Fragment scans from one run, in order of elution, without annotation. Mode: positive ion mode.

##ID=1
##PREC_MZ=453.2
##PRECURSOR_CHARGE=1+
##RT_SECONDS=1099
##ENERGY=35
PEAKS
291.1: 100
435.1: 14
443.9: 7
353.2: 3
305.0: 2
393.0: 1
335.1: 1
149.1: 1
278.8: 1
388.1: 1
406.9: 1
END

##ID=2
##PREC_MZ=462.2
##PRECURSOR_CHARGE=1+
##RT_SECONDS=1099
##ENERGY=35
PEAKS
147.1: 100
282.8: 88
444.1: 18
452.8: 14
282.0: 13
309.2: 10
445.0: 5
388.2: 5
448.4: 5
387.5: 4
389.7: 3
426.5: 3
265.2: 3
418.3: 3
447.5: 3
346.2: 2
407.6: 2
454.0: 2
397.2: 2
427.3: 2
300.0: 2
299.3: 2
381.2: 2
165.3: 2
441.4: 1
303.2: 1
338.7: 1
395.6: 1
END

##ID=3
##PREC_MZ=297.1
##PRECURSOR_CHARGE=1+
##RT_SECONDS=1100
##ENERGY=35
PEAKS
167.1: 100
121.1: 23
166.3: 22
168.2: 9
279.2: 9
120.3: 5
278.4: 3
122.1: 2
281.2: 2
280.2: 2
251.1: 2
233.2: 2
149.0: 1
END

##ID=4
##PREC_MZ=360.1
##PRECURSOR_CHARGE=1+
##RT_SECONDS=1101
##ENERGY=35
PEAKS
181.1: 100
163.1: 66
325.1: 12
180.3: 8
198.0: 7
324.2: 3
342.0: 2
145.1: 1
342.9: 1
300.2: 1
END

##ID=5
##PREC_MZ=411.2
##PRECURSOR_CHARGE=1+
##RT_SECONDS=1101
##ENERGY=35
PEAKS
393.0: 100
145.2: 59
375.0: 28
163.1: 22
331.1: 11
249.0: 5
125.2: 5
357.0: 5
127.1: 4
271.2: 4
231.2: 4
349.3: 3
255.1: 2
351.3: 2
374.3: 2
365.2: 2
273.1: 2
213.1: 2
402.3: 2
253.2: 2
401.3: 1
339.4: 1
313.3: 1
321.5: 1
END

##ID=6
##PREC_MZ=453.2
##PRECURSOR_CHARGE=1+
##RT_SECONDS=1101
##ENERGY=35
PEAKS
291.1: 100
435.2: 36
443.7: 19
444.4: 11
417.2: 6
407.2: 5
353.2: 5
372.1: 4
387.0: 4
388.3: 3
439.3: 3
431.0: 2
277.0: 2
371.5: 2
425.2: 2
409.1: 2
219.4: 2
422.8: 2
323.2: 2
230.8: 1
411.9: 1
305.1: 1
408.5: 1
430.3: 1
442.8: 1
268.7: 1
399.0: 1
380.2: 1
END

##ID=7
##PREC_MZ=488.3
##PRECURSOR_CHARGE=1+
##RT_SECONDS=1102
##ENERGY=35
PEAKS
470.7: 100
308.8: 73
147.0: 14
307.8: 10
346.0: 8
469.6: 8
478.9: 7
427.4: 4
452.3: 4
396.2: 3
325.1: 2
377.1: 2
444.1: 2
395.1: 2
473.0: 1
406.7: 1
447.2: 1
423.1: 1
281.2: 1
302.2: 1
457.4: 1
309.6: 1
414.6: 1
END

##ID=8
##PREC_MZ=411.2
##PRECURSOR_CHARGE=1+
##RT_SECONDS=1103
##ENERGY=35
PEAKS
393.0: 100
145.2: 73
375.1: 27
163.1: 24
331.1: 12
125.2: 5
127.2: 5
374.5: 4
351.2: 4
249.0: 4
357.2: 3
349.2: 3
231.0: 2
213.1: 2
356.6: 1
187.0: 1
END

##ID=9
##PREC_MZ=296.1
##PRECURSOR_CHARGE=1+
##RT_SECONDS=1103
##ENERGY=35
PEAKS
166.1: 100
167.1: 33
120.1: 21
278.1: 10
121.1: 6
279.1: 2
232.2: 1
END

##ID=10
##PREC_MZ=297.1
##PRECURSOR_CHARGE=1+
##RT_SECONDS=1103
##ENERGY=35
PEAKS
168.1: 100
167.0: 61
122.1: 19
280.1: 18
121.0: 14
234.1: 2
END

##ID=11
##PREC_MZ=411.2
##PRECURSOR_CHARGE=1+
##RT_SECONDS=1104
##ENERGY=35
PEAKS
394.1: 100
145.2: 52
146.2: 39
376.0: 38
393.5: 26
163.1: 15
164.2: 12
332.2: 11
352.3: 10
349.0: 9
351.2: 6
358.0: 5
402.8: 4
331.3: 4
350.2: 3
128.2: 3
249.0: 3
126.2: 3
125.0: 2
127.2: 2
367.2: 2
366.5: 2
368.1: 2
305.1: 2
357.4: 2
188.3: 2
371.1: 1
231.0: 1
END

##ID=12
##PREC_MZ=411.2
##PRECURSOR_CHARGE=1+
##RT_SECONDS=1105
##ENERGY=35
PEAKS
393.0: 100
145.1: 78
375.0: 32
163.1: 27
331.1: 11
351.3: 6
125.2: 6
357.1: 5
127.1: 5
249.1: 3
231.0: 3
349.2: 2
213.1: 1
187.1: 1
END

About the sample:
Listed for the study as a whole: Physcomitrium patens, blank sample
MS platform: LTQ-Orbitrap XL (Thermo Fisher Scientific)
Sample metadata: organism: Physcomitrium patens; tissue: gametophore; treatment: 15N treatment; strain: Gransden
Data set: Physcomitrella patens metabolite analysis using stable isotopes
